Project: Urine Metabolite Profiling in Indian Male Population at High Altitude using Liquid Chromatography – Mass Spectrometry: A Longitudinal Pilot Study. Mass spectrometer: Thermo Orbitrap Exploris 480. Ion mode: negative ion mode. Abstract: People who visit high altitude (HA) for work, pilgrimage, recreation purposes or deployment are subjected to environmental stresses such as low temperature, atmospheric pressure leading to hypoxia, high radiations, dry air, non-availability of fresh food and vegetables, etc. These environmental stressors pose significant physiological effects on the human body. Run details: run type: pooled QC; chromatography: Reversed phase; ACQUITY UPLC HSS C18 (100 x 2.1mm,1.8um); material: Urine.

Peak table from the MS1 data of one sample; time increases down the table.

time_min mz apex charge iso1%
1.94 301.056 5.5e6 1 16
1.94 387.024 3.0e6 - -
1.94 238.021 2.7e6 - -
1.95 125.024 1.4e7 1 8
1.95 128.035 1.2e7 - -
1.95 436.102 8.0e6 - -
1.95 432.950 4.4e6 1 17
1.95 254.981 3.7e6 - -
1.95 205.980 3.5e6 - -
1.95 535.075 2.5e6 - -
1.97 112.051 1.1e7 1 6
1.97 234.007 5.6e6 - -
1.97 507.044 3.7e6 - -
1.97 324.930 3.5e6 - -
1.99 127.040 4.6e6 - -
2.00 194.049 2.0e7 1 5
2.00 290.033 1.1e7 1 11
2.00 126.031 1.1e7 - -
2.00 144.030 9.6e6 1 5
2.00 211.072 3.5e6 - -
2.02 188.092 6.9e6 - -
2.02 204.087 3.9e6 - -
2.02 185.093 2.7e6 - -
2.02 112.016 2.6e6 - -
2.04 115.040 1.0e7 - -
2.04 392.119 5.7e6 1 17
2.04 426.012 5.0e6 - -
2.04 242.066 4.1e6 - -
2.04 267.134 3.3e6 - -
2.05 178.054 2.0e7 1 6
2.05 128.035 1.2e7 - -
2.05 252.054 1.0e7 1 8
2.05 250.075 7.2e6 - -
2.05 248.970 4.4e6 1 13
2.05 459.086 3.8e6 - -
2.05 435.143 3.4e6 1 17
2.05 210.007 3.2e6 - -
2.05 177.010 2.9e6 - -
2.07 245.114 1.1e7 1 13
2.07 534.127 9.1e6 1 31
2.07 290.070 9.0e6 1 13
2.07 249.007 5.7e6 - -
2.07 437.104 4.7e6 - -
2.07 399.108 4.1e6 - -
2.07 509.104 2.8e6 - -
2.07 505.148 2.7e6 - -
2.09 655.139 1.4e7 1 29
2.09 446.036 4.8e6 - -
2.09 567.125 4.5e6 1 22
2.09 381.048 4.5e6 - -
2.09 543.182 4.4e6 - -
2.09 260.077 3.9e6 - -
2.10 175.024 1.8e7 - -
2.10 215.103 1.3e7 - -
2.10 215.997 4.5e6 - -
2.10 617.164 4.0e6 1 34
2.12 675.163 1.3e7 1 32
2.12 233.012 1.1e7 - -
2.12 161.045 1.1e7 - -
2.12 572.208 7.5e6 - -
2.12 488.133 7.2e6 1 30
2.12 751.148 6.4e6 - -
2.12 142.051 5.1e6 - -
2.14 125.024 8.3e6 - -
2.14 216.033 6.1e6 - -
2.14 504.117 5.0e6 1 18
2.14 326.074 4.9e6 - -
2.14 543.127 3.0e6 - -
2.15 215.103 1.7e7 1 12
2.15 367.044 1.3e7 1 14
2.15 305.054 6.8e6 - -
2.15 923.266 6.3e6 1 62
2.15 1307.871 5.7e6 2 107
2.15 315.083 5.1e6 - -
2.15 226.389 4.7e6 - -
2.15 269.077 4.0e6 - -
2.15 137.035 3.2e6 - -
2.15 327.085 3.1e6 - -
2.15 1143.823 3.0e6 2 125
2.17 144.066 1.7e7 1 8
2.17 113.024 1.3e7 1 7
2.17 376.087 1.3e7 1 14
2.17 542.197 8.9e6 1 25
2.17 1307.370 8.8e6 1 69
2.17 703.182 8.6e6 1 32
2.17 246.043 8.1e6 1 13
2.17 669.177 4.2e6 - -
2.17 193.035 4.1e6 - -
2.17 342.082 3.9e6 - -
2.17 573.138 3.8e6 - -
2.17 691.138 3.4e6 1 46
2.17 101.061 3.4e6 - -
2.17 358.077 3.3e6 - -
2.17 652.173 3.2e6 - -
2.19 425.058 7.0e6 1 17
2.19 150.055 6.2e6 - -
2.19 362.064 4.3e6 - -
2.19 1471.419 2.8e6 - -
2.19 319.066 2.8e6 - -
2.20 577.169 4.5e6 1 22
